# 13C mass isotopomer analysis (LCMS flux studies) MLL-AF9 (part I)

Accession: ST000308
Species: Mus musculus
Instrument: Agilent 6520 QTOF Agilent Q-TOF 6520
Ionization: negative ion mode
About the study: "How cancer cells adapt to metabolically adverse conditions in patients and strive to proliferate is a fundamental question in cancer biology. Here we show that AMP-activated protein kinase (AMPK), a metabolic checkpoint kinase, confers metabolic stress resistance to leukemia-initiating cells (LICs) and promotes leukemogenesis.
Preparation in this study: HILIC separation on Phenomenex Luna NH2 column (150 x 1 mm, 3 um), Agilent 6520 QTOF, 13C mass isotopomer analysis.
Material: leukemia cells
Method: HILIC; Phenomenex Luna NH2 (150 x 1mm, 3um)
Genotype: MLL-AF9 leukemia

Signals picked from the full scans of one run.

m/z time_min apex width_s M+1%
292.890 1.63 2.6e3 9 -
160.841 1.63 2.5e3 11 -
155.911 1.63 2.3e3 6 -
431.174 1.63 2.2e3 12 -
276.932 1.63 2.1e3 10 -
260.919 1.63 2.1e3 11 -
270.944 1.63 2.0e3 6 -
310.901 1.63 2.0e3 10 -
161.841 1.63 1.8e3 11 -
336.898 1.64 4.9e3 9 23
288.909 1.64 3.8e3 11 -
234.922 1.64 3.7e3 9 -
233.924 1.64 3.5e3 11 -
144.869 1.64 3.3e3 12 -
146.866 1.64 3.3e3 13 -
136.936 1.64 3.1e3 9 -
201.025 1.64 2.9e3 12 -
134.891 1.64 2.8e3 10 -
487.280 1.64 2.7e3 22 -
192.958 1.64 2.7e3 13 -
670.226 1.64 2.1e3 9 -
159.844 1.64 2.1e3 11 -
157.907 1.64 2.1e3 9 -
489.273 1.64 1.9e3 13 -
374.143 1.64 1.8e3 9 -
356.994 1.64 1.7e3 11 -
364.890 1.64 1.7e3 10 -
311.910 1.64 1.6e3 11 -
155.945 1.64 1.4e3 9 -
331.920 1.64 1.3e3 8 -
634.247 1.66 4.4e3 11 36
470.254 1.66 3.0e3 17 -
529.283 1.66 2.1e3 12 -
209.934 1.66 1.8e3 10 -
148.862 1.66 1.7e3 13 -
287.910 1.66 1.6e3 8 -
360.142 1.66 1.4e3 19 -
197.807 1.68 1.7e3 17 -
199.805 1.68 1.4e3 6 -
543.277 1.68 1.2e3 15 -
618.236 1.69 2.5e3 13 -
195.810 1.69 1.4e3 16 -
981.020 1.71 2.5e3 28 -
617.241 1.71 2.0e3 10 -
469.220 1.71 1.9e3 8 -
513.291 1.73 1.9e3 17 -
444.236 1.73 1.7e3 15 -
648.266 1.74 2.1e3 5 -
695.561 1.74 1.6e3 7 -
684.240 1.74 1.5e3 6 -
380.261 1.74 1.3e3 19 -
527.281 1.74 1.3e3 12 -
719.150 1.76 5.1e3 18 66
645.129 1.76 5.0e3 15 65
723.593 1.76 4.0e3 14 -
471.254 1.76 2.8e3 8 -
571.110 1.76 2.8e3 15 53
503.268 1.76 1.9e3 22 -
496.254 1.76 1.7e3 10 -
661.374 1.76 1.3e3 7 -
472.247 1.78 1.8e3 20 -
343.169 1.79 3.9e3 16 21
501.263 1.79 2.2e3 19 -
529.287 1.79 1.9e3 6 -
253.093 1.79 1.9e3 12 -
476.229 1.79 1.3e3 11 -
388.290 1.81 2.0e3 14 -
437.136 1.81 2.0e3 21 -
345.102 1.81 1.4e3 11 -
502.266 1.81 1.3e3 9 -
363.227 1.81 1.2e3 8 -
379.258 1.83 3.9e3 18 -
297.048 1.83 3.1e3 17 -
585.342 1.83 3.1e3 13 -
621.317 1.83 2.5e3 15 43
441.283 1.83 2.4e3 20 -
425.147 1.83 1.6e3 12 -
299.035 1.83 1.5e3 9 -
572.314 1.83 1.3e3 14 -
463.323 1.84 3.4e3 16 -
369.246 1.84 2.9e3 31 -
451.313 1.84 2.9e3 15 42
374.249 1.84 2.5e3 11 -
381.254 1.84 2.2e3 15 -
242.174 1.84 2.2e3 14 -
333.227 1.84 1.5e3 19 -
299.031 1.84 1.4e3 8 -
558.322 1.84 1.3e3 12 -
375.276 1.86 4.0e3 12 -
607.286 1.86 3.6e3 16 45
647.126 1.86 3.6e3 16 -
392.286 1.86 3.5e3 15 -
297.046 1.86 3.4e3 14 -
461.331 1.86 2.3e3 11 43
556.318 1.86 2.1e3 12 -
221.153 1.86 2.0e3 22 -
371.276 1.86 2.0e3 11 -
91.022 1.86 1.9e3 15 -
361.255 1.86 1.9e3 8 -
199.132 1.86 1.9e3 17 -
